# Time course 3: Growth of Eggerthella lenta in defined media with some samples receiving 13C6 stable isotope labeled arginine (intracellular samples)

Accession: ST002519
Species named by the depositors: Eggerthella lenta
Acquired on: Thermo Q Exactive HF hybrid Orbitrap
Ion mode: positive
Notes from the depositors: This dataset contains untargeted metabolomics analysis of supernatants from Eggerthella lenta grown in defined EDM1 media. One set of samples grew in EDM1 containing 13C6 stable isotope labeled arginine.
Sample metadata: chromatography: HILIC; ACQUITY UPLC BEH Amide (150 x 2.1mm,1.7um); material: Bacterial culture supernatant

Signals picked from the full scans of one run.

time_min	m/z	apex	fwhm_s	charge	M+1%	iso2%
7.86	168.150	3.4e4	12	-	-	-
7.86	206.067	3.4e4	10	-	-	-
7.86	96.081	3.3e4	19	-	-	-
7.86	355.877	2.9e4	7	-	-	-
7.86	321.885	2.9e4	15	-	-	-
7.86	201.976	2.8e4	10	-	-	-
7.87	114.091	2.8e5	47	-	-	-
7.87	88.076	1.7e5	4	-	-	-
7.87	139.050	4.4e4	14	-	-	-
7.87	184.181	4.4e4	18	-	-	-
7.88	90.977	1.3e5	6	-	-	-
7.88	116.107	7.8e4	45	-	-	-
7.88	209.946	7.1e4	67	-	-	-
7.88	155.118	5.1e4	12	-	-	-
7.88	381.870	2.9e4	12	-	-	-
7.88	203.125	2.6e4	16	-	-	-
7.89	111.092	2.8e5	17	1	6	-
7.89	70.065	2.2e5	5	-	-	-
7.89	92.037	2.1e5	27	-	-	-
7.89	196.179	1.7e5	23	-	-	-
7.89	196.180	1.6e5	19	-	-	-
7.89	130.086	1.6e5	40	-	-	-
7.89	102.128	1.4e5	74	-	-	-
7.89	120.066	1.2e5	16	-	-	-
7.89	214.119	1.0e5	8	-	-	-
7.89	197.168	9.1e4	16	-	-	-
7.89	214.057	6.6e4	28	-	-	-
7.89	196.121	5.8e4	17	-	-	-
7.89	214.140	5.4e4	9	-	-	-
7.89	180.150	4.0e4	10	-	-	-
7.89	236.939	3.7e4	7	-	-	-
7.89	143.154	3.4e4	14	-	-	-
7.89	212.212	2.9e4	8	-	-	-
7.89	384.838	2.6e4	8	-	-	-
7.90	134.118	8.0e4	40	-	-	-
7.90	142.098	5.0e4	16	-	-	-
7.90	208.170	2.9e4	6	-	-	-
7.90	154.044	2.6e4	45	-	-	-
7.91	214.144	1.7e5	3	-	-	-
7.91	213.213	1.5e5	18	-	-	-
7.91	214.312	3.4e4	6	-	-	-
7.93	70.065	2.1e5	7	-	-	-
7.93	105.045	1.6e5	9	-	-	-
7.93	73.076	1.2e5	31	-	-	-
7.93	215.035	3.7e4	19	-	-	-
7.93	103.087	3.1e4	15	-	-	-
7.94	214.067	1.8e5	4	-	-	-
7.94	214.150	1.7e5	6	-	-	-
7.94	214.977	8.4e4	3	-	-	-
7.94	198.196	5.4e4	10	-	-	-
7.94	214.136	5.0e4	6	-	-	-
7.94	154.134	4.5e4	10	-	-	-
7.94	139.050	3.8e4	4	-	-	-
7.95	170.129	7.7e4	15	-	-	-
7.95	239.106	4.3e4	3	-	-	-
7.95	95.060	2.9e4	16	-	-	-
7.96	95.049	2.1e5	6	-	-	-
7.96	182.962	3.2e4	16	-	-	-
7.96	169.145	3.0e4	12	-	-	-
7.96	140.107	2.9e4	31	-	-	-
7.96	153.102	2.6e4	10	-	-	-
7.97	125.107	9.1e4	40	-	-	-
7.97	214.040	4.5e4	6	-	-	-
7.98	214.047	8.5e4	10	-	-	-
7.98	198.160	3.8e4	12	-	-	-
7.98	159.026	3.4e4	3	-	-	-
7.99	197.168	9.2e4	5	-	-	-
7.99	118.069	4.7e4	26	-	-	-
7.99	171.113	3.5e4	23	-	-	-
8.01	214.064	1.2e5	16	-	-	-
8.01	214.126	5.7e4	10	-	-	-
8.01	218.212	3.1e4	23	-	-	-
8.01	169.097	2.9e4	13	-	-	-
8.01	72.044	2.8e4	9	-	-	-
8.02	95.049	2.4e5	3	-	-	-
8.02	650.398	3.2e4	29	-	-	-
8.02	106.050	2.7e4	16	-	-	-
8.03	213.208	1.1e5	17	-	-	-
8.03	214.119	9.8e4	3	-	-	-
8.03	93.074	9.5e4	10	-	-	-
8.03	215.105	9.3e4	7	-	-	-
8.03	196.118	5.8e4	39	-	-	-
8.03	192.102	4.9e4	52	-	-	-
8.03	139.050	3.6e4	5	-	-	-
8.03	206.067	3.5e4	8	-	-	-
8.03	303.884	2.7e4	5	-	-	-
8.04	198.124	3.7e4	21	-	-	-
8.04	135.102	3.2e4	22	-	-	-
8.05	198.177	2.7e5	24	-	-	-
8.05	215.081	8.8e4	6	-	-	-
8.05	195.123	5.2e4	25	-	-	-
8.05	159.121	4.8e4	84	-	-	-
8.05	228.232	4.0e4	45	-	-	-
8.05	118.088	3.3e4	10	-	-	-
8.05	227.220	3.0e4	12	-	-	-
8.06	231.106	9.1e4	7	-	-	-
8.06	216.074	6.3e4	16	-	-	-
8.06	214.978	4.3e4	3	-	-	-
8.06	128.082	4.0e4	6	-	-	-
8.06	220.170	3.8e4	29	-	-	-
8.06	166.098	3.5e4	10	-	-	-
8.07	628.384	3.7e4	9	-	-	-
8.07	180.150	3.0e4	6	-	-	-
8.07	106.050	2.8e4	8	-	-	-
8.07	170.117	2.8e4	10	-	-	-
8.08	214.143	1.2e5	7	-	-	-
8.08	197.168	8.3e4	4	-	-	-
8.08	196.153	6.8e4	10	-	-	-
8.08	158.019	5.7e4	31	-	-	-
8.08	159.027	4.4e4	10	-	-	-
8.09	214.150	2.1e5	11	-	-	-
8.09	214.971	1.6e5	20	-	-	-
8.09	208.182	4.1e4	4	-	-	-
8.09	94.065	3.0e4	57	-	-	-
8.10	214.045	4.9e4	8	-	-	-
8.12	214.060	9.5e4	33	-	-	-
8.12	196.222	6.0e4	8	-	-	-
8.12	223.054	3.4e4	17	-	-	-
8.12	201.976	2.7e4	12	-	-	-
8.13	231.111	1.1e5	43	-	-	-
8.14	73.089	3.0e4	5	-	-	-
8.14	213.870	2.8e4	6	-	-	-
8.14	196.146	2.7e4	9	-	-	-
8.15	60.045	2.6e5	3	-	-	-
8.15	214.112	2.6e5	6	-	-	-
8.15	95.049	2.3e5	5	-	-	-
8.15	214.035	2.2e5	6	-	-	-
8.15	214.064	1.4e5	8	-	-	-
8.15	196.189	4.3e4	14	-	-	-
8.15	161.026	3.0e4	8	-	-	-
8.16	196.184	7.6e4	32	-	-	-
8.17	215.081	8.6e4	6	-	-	-
8.17	231.103	7.0e4	84	-	-	-
8.17	129.066	6.5e4	4	-	-	-
8.17	118.069	3.9e4	8	-	-	-
8.18	198.195	5.2e4	10	-	-	-
8.18	214.211	4.9e4	19	-	-	-
8.18	160.031	3.1e4	41	-	-	-
8.18	206.067	2.9e4	10	-	-	-
8.19	120.066	2.5e5	7	-	-	-
8.19	88.076	2.0e5	9	-	-	-
8.19	231.106	9.5e4	7	-	-	-
8.19	214.051	7.0e4	29	-	-	-
8.20	214.977	9.0e4	17	-	-	-
8.20	197.168	8.9e4	8	-	-	-
8.20	214.040	4.8e4	5	-	-	-
8.20	140.997	4.0e4	10	-	-	-
8.20	164.030	3.7e4	3	-	-	-
8.23	60.045	3.2e5	14	-	-	-
8.23	120.103	2.7e5	27	-	-	-
8.23	198.177	2.5e5	10	-	-	-
8.23	95.049	2.4e5	6	-	-	-
8.23	223.988	9.3e4	82	-	-	-
8.23	214.126	8.3e4	10	-	-	-
8.23	139.050	4.8e4	10	-	-	-
8.23	628.384	4.5e4	17	-	-	-
8.23	132.104	3.9e4	11	-	-	-
8.23	112.112	3.3e4	28	-	-	-
8.23	188.129	2.7e4	9	-	-	-
8.23	161.970	2.6e4	12	-	-	-
8.24	158.020	5.4e4	15	-	-	-
8.24	215.109	4.4e4	4	-	-	-
8.24	209.092	3.4e4	27	-	-	-
8.24	225.205	2.8e4	4	-	-	-
8.28	73.089	3.1e4	12	-	-	-
8.29	198.196	5.6e4	11	-	-	-
8.29	227.220	3.9e4	7	-	-	-
8.30	214.035	2.2e5	5	-	-	-
8.30	214.029	1.4e5	5	-	-	-
8.30	157.170	5.7e4	5	-	-	-
8.30	200.074	5.4e4	8	-	-	-
8.30	213.867	3.6e4	5	-	-	-
8.31	214.150	2.5e5	7	-	-	-
8.31	196.180	1.7e5	16	-	-	-
8.31	216.081	1.0e5	12	-	-	-
8.31	74.099	7.8e4	23	-	-	-
8.31	78.042	5.5e4	10	-	-	-
8.31	196.151	5.3e4	14	-	-	-
8.31	159.027	5.1e4	16	-	-	-
8.31	584.358	4.8e4	13	-	-	-
8.31	287.889	4.8e4	59	-	-	-
8.31	132.066	2.7e4	4	-	-	-
8.32	158.035	5.1e4	16	-	-	-
8.32	288.196	3.1e4	35	-	-	-
8.33	105.045	1.8e5	35	-	-	-
8.33	213.213	1.3e5	4	-	-	-
8.34	95.049	2.7e5	3	-	-	-
8.34	197.168	1.0e5	8	-	-	-
8.34	119.086	6.3e4	25	-	-	-
8.36	70.065	1.9e5	4	-	-	-
8.36	92.037	1.8e5	11	-	-	-
8.36	233.122	5.7e4	45	-	-	-
8.36	215.077	3.7e4	11	-	-	-
8.36	200.972	2.9e4	6	-	-	-
8.37	75.100	2.3e5	5	-	-	-
8.37	86.060	9.7e4	7	-	-	-
8.37	196.156	8.6e4	22	-	-	-
8.37	182.962	3.7e4	31	-	-	-
8.37	179.064	2.9e4	63	-	-	-
8.38	199.975	6.7e4	9	-	-	-
